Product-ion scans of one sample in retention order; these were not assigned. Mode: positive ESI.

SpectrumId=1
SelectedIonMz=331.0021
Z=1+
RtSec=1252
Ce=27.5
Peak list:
176.9896[137], 174.9927[57], 159.0421[211],
100.9891[32], 98.9848[999], 80.9486[30],
66.0177[79]

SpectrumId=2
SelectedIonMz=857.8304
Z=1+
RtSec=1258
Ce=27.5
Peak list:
459.3920[229], 409.8881[236], 226.9518[999],
216.9234[410], 197.9864[214], 196.0184[200],
180.0968[228], 167.9526[247], 158.9643[316],
152.0057[213], 149.0957[234], 124.8889[246],
123.9330[225], 97.0078[925], 90.9772[463]

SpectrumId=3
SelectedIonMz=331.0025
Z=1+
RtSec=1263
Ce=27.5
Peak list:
176.9895[103], 174.9928[54], 159.0421[264],
116.9952[34], 98.9848[999], 97.0070[52]

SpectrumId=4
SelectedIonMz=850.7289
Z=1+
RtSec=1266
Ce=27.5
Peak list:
850.7403[800], 788.4575[406], 577.5100[686],
576.5067[667], 483.9192[365], 328.9456[371],
226.9518[680], 166.1405[337], 158.9645[587],
121.1018[327], 111.0333[338], 109.1015[426],
102.9390[323], 97.0073[999], 90.9772[728],
81.0705[525], 62.9445[354]

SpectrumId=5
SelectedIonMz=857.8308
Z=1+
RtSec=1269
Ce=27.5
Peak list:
608.6868[379], 604.7458[393], 505.5522[378],
462.1638[339], 445.4399[360], 266.7361[362],
234.0484[340], 226.9528[817], 158.9646[894],
128.9544[306], 97.0066[999], 92.8907[371],
91.1100[276], 90.9774[840], 84.0587[289]

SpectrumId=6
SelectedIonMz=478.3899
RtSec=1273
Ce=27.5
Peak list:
355.0700[41], 299.0622[62], 226.9522[168],
216.9231[557], 206.8943[48], 198.9573[34],
188.9282[33], 158.9645[170], 147.9984[51],
102.1284[46], 97.0082[83], 97.0052[47],
90.9773[286], 88.1128[999], 88.0764[43],
80.9486[446], 62.9826[62]

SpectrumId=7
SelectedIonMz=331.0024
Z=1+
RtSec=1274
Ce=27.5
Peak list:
176.9897[125], 174.9925[64], 159.0421[235],
98.9848[999], 80.9486[35], 66.0168[47]

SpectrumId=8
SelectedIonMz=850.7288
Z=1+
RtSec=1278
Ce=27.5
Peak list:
589.0031[118], 583.7197[138], 577.5192[139],
559.1299[134], 552.2199[143], 551.5027[181],
348.3307[132], 272.9628[119], 226.9523[219],
221.8375[116], 216.9236[118], 203.1665[130],
159.8790[117], 158.9644[261], 97.0084[280],
97.0057[110], 95.0862[136], 90.9774[413],
66.0673[999], 66.0654[236], 63.0636[109],
63.0047[118]

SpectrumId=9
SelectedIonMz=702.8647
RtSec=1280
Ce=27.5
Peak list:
362.9277[56], 226.9519[999], 158.9644[205],
133.0863[45], 97.0065[47], 90.9772[128],
89.0604[55]

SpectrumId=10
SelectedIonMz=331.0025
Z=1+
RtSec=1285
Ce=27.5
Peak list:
237.0466[32], 176.9897[121], 174.9925[59],
159.0421[288], 98.9848[999]

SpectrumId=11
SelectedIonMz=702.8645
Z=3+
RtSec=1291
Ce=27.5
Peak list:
430.9145[53], 362.9268[239], 294.9388[62],
226.9519[999], 158.9644[117]

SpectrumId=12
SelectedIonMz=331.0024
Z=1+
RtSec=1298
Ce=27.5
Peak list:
176.9896[114], 174.9926[57], 159.0421[244],
100.9889[31], 98.9848[999], 80.9486[40],
66.0080[62]

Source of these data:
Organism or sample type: Homo sapiens
Mass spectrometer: Thermo Q Exactive Orbitrap
Material: Adipocyte spheroids
Extract: hexane phase
Strain: TERT-hWA
Method: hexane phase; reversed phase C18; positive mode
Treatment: adipogenic differentiation cocktail
Time: day 0
Title: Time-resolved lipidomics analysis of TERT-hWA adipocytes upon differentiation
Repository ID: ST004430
